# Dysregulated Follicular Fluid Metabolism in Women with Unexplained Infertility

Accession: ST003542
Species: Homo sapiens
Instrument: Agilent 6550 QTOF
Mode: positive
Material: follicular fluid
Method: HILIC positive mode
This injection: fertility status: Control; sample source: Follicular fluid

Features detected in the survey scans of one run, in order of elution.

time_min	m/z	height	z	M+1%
19.76	312.7793	2.0e3	-	-
19.76	778.4420	1.9e3	-	-
19.76	374.7312	1.7e3	-	-
19.76	213.1093	1.6e3	-	-
19.76	532.3872	1.4e3	-	-
19.76	386.2921	1.4e3	-	-
19.76	666.5194	1.3e3	-	-
19.76	430.3176	1.3e3	-	-
19.76	769.5656	1.1e3	-	-
19.82	780.4393	3.7e3	-	-
19.82	575.4082	2.1e3	-	-
19.82	295.0145	2.0e3	-	-
19.82	198.8596	1.9e3	-	-
19.82	619.4332	1.7e3	-	-
19.82	114.0643	1.4e3	-	-
19.82	358.1498	1.0e3	-	-
19.92	293.0166	5.2e3	-	-
19.92	487.3561	4.4e3	-	-
19.92	644.7598	1.8e3	-	-
19.92	353.1906	1.7e3	-	-
19.92	266.1057	1.4e3	-	-
19.92	144.0793	1.3e3	-	-
19.92	760.6144	1.2e3	-	-
19.92	702.7183	1.2e3	-	-
19.92	452.2478	1.1e3	-	-
19.99	481.2576	1.6e3	-	-
19.99	606.5640	1.5e3	-	-
19.99	258.8151	1.5e3	-	-
19.99	779.4783	1.4e3	-	-
19.99	758.5631	1.4e3	-	-
19.99	370.7370	1.4e3	-	-
19.99	244.1105	1.2e3	-	-
19.99	764.6119	1.2e3	-	-
19.99	750.7067	1.2e3	-	-
19.99	310.1636	1.1e3	-	-
20.09	784.4330	3.4e3	-	-
20.09	680.9580	1.9e3	-	-
20.09	488.6504	1.5e3	-	-
20.09	765.5695	1.5e3	-	-
20.09	370.2966	1.4e3	-	-
20.09	548.6056	1.3e3	-	-
20.09	770.5297	1.1e3	-	-
20.09	322.1708	1.1e3	-	-
20.15	430.6924	2.9e3	-	-
20.15	372.7344	1.9e3	-	-
20.15	490.6478	1.6e3	-	-
20.15	272.1001	1.6e3	-	-
20.15	772.5250	1.5e3	-	-
20.15	755.6616	1.5e3	-	-
20.15	247.1079	1.4e3	-	-
20.15	589.5493	1.2e3	-	-
20.15	312.3594	1.2e3	-	-
20.15	759.6560	1.1e3	-	-
20.15	255.6001	1.1e3	-	-
20.26	786.4303	2.0e3	-	-
20.26	316.7731	1.8e3	-	-
20.26	762.6132	1.6e3	-	-
20.26	352.3170	1.5e3	-	-
20.26	160.1308	1.4e3	-	-
20.26	752.7033	1.3e3	-	-
20.26	291.0864	1.3e3	-	-
20.26	222.0215	1.1e3	-	-
20.32	782.4360	4.1e3	-	-
20.32	314.7764	2.7e3	-	-
20.32	432.6894	2.5e3	-	-
20.32	434.6868	1.5e3	-	-
20.32	767.5690	1.5e3	-	-
20.32	488.3581	1.4e3	-	-
20.32	639.6503	1.4e3	-	-
20.32	775.4836	1.4e3	-	-
20.32	463.2983	1.3e3	-	-
20.32	138.0989	1.3e3	-	-
20.32	116.0693	1.1e3	-	-
20.32	492.6448	1.1e3	-	-
20.43	642.7625	1.7e3	-	-
20.43	777.4809	1.5e3	-	-
20.43	502.3721	1.5e3	-	-
20.43	428.6955	1.4e3	-	-
20.43	664.5214	1.3e3	-	-
20.43	227.1195	1.2e3	-	-
20.49	524.8490	1.9e3	-	-
20.49	381.1875	1.5e3	-	-
20.49	184.1162	1.3e3	-	-
20.49	318.0967	1.3e3	-	-
20.49	222.0775	1.2e3	-	-
20.49	153.0639	1.2e3	-	-
20.60	814.6257	3.7e3	-	-
20.60	349.2107	1.7e3	-	-
20.60	468.2442	1.6e3	-	-
20.60	372.9564	1.3e3	-	-
20.66	252.1186	1.4e3	-	-
20.66	271.1659	1.2e3	-	-
20.76	545.3975	1.4e3	-	-
20.76	216.1334	1.3e3	-	-
20.76	509.4988	1.2e3	-	-
20.83	356.3485	1.7e3	-	-
20.83	447.1284	1.7e3	-	-
20.83	110.0952	1.4e3	-	-
20.83	214.1188	1.3e3	-	-
20.83	266.1049	1.3e3	-	-
